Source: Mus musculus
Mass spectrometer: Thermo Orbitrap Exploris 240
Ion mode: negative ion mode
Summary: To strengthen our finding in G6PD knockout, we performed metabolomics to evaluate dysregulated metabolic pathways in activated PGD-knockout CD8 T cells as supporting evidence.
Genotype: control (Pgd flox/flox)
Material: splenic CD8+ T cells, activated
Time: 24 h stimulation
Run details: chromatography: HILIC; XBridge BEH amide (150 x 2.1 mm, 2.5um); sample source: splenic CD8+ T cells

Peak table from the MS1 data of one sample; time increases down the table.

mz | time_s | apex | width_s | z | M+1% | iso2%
146.051 | 786 | 1.5e5 | 7 | - | - | -
227.693 | 786 | 1.3e5 | 15 | - | - | -
331.055 | 786 | 1.1e5 | 9 | 1 | 12 | 8
356.009 | 786 | 1.1e5 | 5 | - | - | -
221.983 | 786 | 7.6e4 | 7 | - | - | -
222.991 | 786 | 5.4e4 | 7 | - | - | -
331.046 | 786 | 4.9e4 | 7 | - | - | -
243.976 | 786 | 4.9e4 | 9 | - | - | -
396.198 | 786 | 4.3e4 | 9 | - | - | -
375.994 | 786 | 3.8e4 | 7 | - | - | -
201.981 | 786 | 3.6e4 | 10 | - | - | -
278.039 | 786 | 3.6e4 | 18 | - | - | -
350.029 | 786 | 3.6e4 | 6 | - | - | -
118.051 | 787 | 4.4e5 | 9 | - | - | -
279.035 | 787 | 1.5e5 | 20 | - | - | -
183.971 | 787 | 1.4e5 | 12 | - | - | -
348.033 | 787 | 8.5e4 | 6 | - | - | -
353.027 | 787 | 5.9e4 | 8 | - | - | -
452.095 | 787 | 5.7e4 | 13 | - | - | -
146.040 | 787 | 5.6e4 | 6 | - | - | -
307.140 | 787 | 4.9e4 | 43 | - | - | -
365.080 | 787 | 4.6e4 | 8 | - | - | -
370.999 | 787 | 3.8e4 | 9 | - | - | -
264.966 | 787 | 3.3e4 | 5 | - | - | -
104.035 | 788 | 6.3e5 | 4 | - | - | -
337.063 | 788 | 2.3e5 | 12 | 1 | 11 | -
88.988 | 788 | 1.8e5 | 12 | - | - | -
191.056 | 788 | 7.4e4 | 18 | - | - | -
359.043 | 788 | 4.0e4 | 10 | - | - | -
314.097 | 790 | 1.9e5 | 10 | 1 | 10 | -
246.043 | 791 | 3.0e5 | 8 | 1 | 7 | -
227.065 | 791 | 1.2e5 | 12 | - | - | -
246.987 | 791 | 7.9e4 | 11 | - | - | -
245.046 | 791 | 6.4e4 | 8 | - | - | -
167.044 | 791 | 6.0e4 | 12 | - | - | -
273.071 | 791 | 3.9e4 | 5 | - | - | -
336.079 | 791 | 3.8e4 | 5 | - | - | -
240.871 | 791 | 3.8e4 | 12 | - | - | -
162.893 | 791 | 3.4e4 | 11 | - | - | -
121.030 | 792 | 4.1e5 | 18 | - | - | -
